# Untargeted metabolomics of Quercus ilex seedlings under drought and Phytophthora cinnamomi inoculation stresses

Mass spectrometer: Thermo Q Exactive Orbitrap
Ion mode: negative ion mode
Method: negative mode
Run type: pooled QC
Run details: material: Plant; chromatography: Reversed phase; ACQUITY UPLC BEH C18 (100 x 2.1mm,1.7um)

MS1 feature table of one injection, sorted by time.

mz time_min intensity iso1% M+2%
579.1919 5.25 6.1e5 31 -
723.1707 5.25 5.1e5 43 -
459.1494 5.25 4.7e5 - -
433.0406 5.26 1.7e6 28 -
481.1346 5.26 1.5e6 - -
547.0698 5.26 8.9e5 36 -
593.0753 5.26 7.6e5 - -
477.0671 5.26 7.2e5 - -
577.0592 5.26 6.6e5 - -
585.2181 5.26 6.0e5 26 -
387.1655 5.28 2.8e6 23 -
605.1851 5.28 1.4e6 - -
513.1161 5.28 1.0e6 - -
589.1684 5.28 1.0e6 - -
193.0503 5.28 7.4e5 - -
469.0512 5.28 7.3e5 - -
559.1790 5.28 7.2e5 - -
444.0930 5.28 7.0e5 - -
547.1563 5.28 6.8e5 - -
491.1920 5.28 6.7e5 - -
575.1163 5.28 6.5e5 - -
315.0718 5.28 6.5e5 - -
204.0663 5.28 4.5e5 - -
521.1768 5.29 3.5e6 29 -
423.1785 5.29 2.7e6 25 35
363.1292 5.29 9.8e5 - -
407.1342 5.29 9.0e5 - -
511.2392 5.29 8.3e5 - -
363.1655 5.29 6.1e5 22 -
211.0609 5.29 6.0e5 - -
331.1216 5.29 5.3e5 - -
78.9589 5.31 2.1e6 - -
401.1810 5.31 1.9e6 - -
165.0554 5.31 6.6e5 - -
511.1443 5.31 6.3e5 - -
461.1660 5.32 4.3e6 23 -
110.9756 5.32 3.7e6 - -
321.1103 5.32 3.4e6 - -
499.1792 5.32 3.0e6 28 -
409.1348 5.32 1.3e6 - -
507.2076 5.32 1.1e6 27 -
235.0220 5.32 1.1e6 - -
521.2012 5.32 1.1e6 - -
414.0612 5.32 9.5e5 - -
123.0449 5.32 9.3e5 - -
421.1622 5.32 9.2e5 29 40
463.2547 5.32 7.9e5 - -
529.1530 5.32 7.7e5 - -
497.2025 5.32 5.7e5 - -
178.9775 5.32 5.4e5 - -
517.1914 5.32 5.2e5 - -
159.0660 5.32 4.3e5 - -
377.1811 5.33 3.6e6 21 -
551.2120 5.33 2.2e6 30 -
553.1742 5.33 2.0e6 19 -
537.1588 5.33 1.5e6 21 -
879.2134 5.33 9.7e5 42 -
475.1585 5.33 8.6e5 - -
649.1900 5.33 7.1e5 - -
433.1713 5.33 5.3e5 - -
449.0722 5.33 4.9e5 - -
627.2285 5.33 4.6e5 - -
91.4598 5.33 4.5e5 - -
513.1599 5.33 4.3e5 - -
641.1350 5.35 1.9e6 36 -
325.0511 5.35 1.2e6 - -
449.1083 5.35 1.1e6 - -
461.1215 5.35 4.4e5 - -
112.9817 5.36 2.4e6 - -
129.0555 5.36 2.0e6 - -
287.0534 5.36 1.9e6 - -
309.0352 5.36 1.4e6 - -
403.1604 5.36 7.6e5 - -
555.2072 5.36 7.3e5 40 -
401.1430 5.36 6.5e5 - -
319.0342 5.36 5.4e5 - -
457.1114 5.36 5.1e5 - -
463.1713 5.36 4.9e5 - -
247.0349 5.36 4.2e5 - -
373.0534 5.37 3.5e6 17 -
505.1922 5.37 3.5e6 29 -
377.1236 5.37 1.9e6 19 -
435.2233 5.37 1.8e6 - -
453.1009 5.37 1.8e6 - -
493.1922 5.37 1.5e6 27 -
483.0905 5.37 1.2e6 - -
427.1814 5.37 1.2e6 - -
261.1339 5.37 1.1e6 - -
435.1653 5.37 8.1e5 - -
435.1298 5.37 7.6e5 - -
389.1238 5.37 6.4e5 - -
441.1758 5.37 6.1e5 - -
651.1907 5.37 5.8e5 - -
433.1133 5.39 3.7e6 24 -
305.1138 5.39 2.4e6 - -
421.1134 5.39 1.7e6 29 -
467.1663 5.39 1.0e6 - -
543.1269 5.39 9.6e5 - -
227.1285 5.39 9.0e5 - -
121.0292 5.39 6.4e5 - -
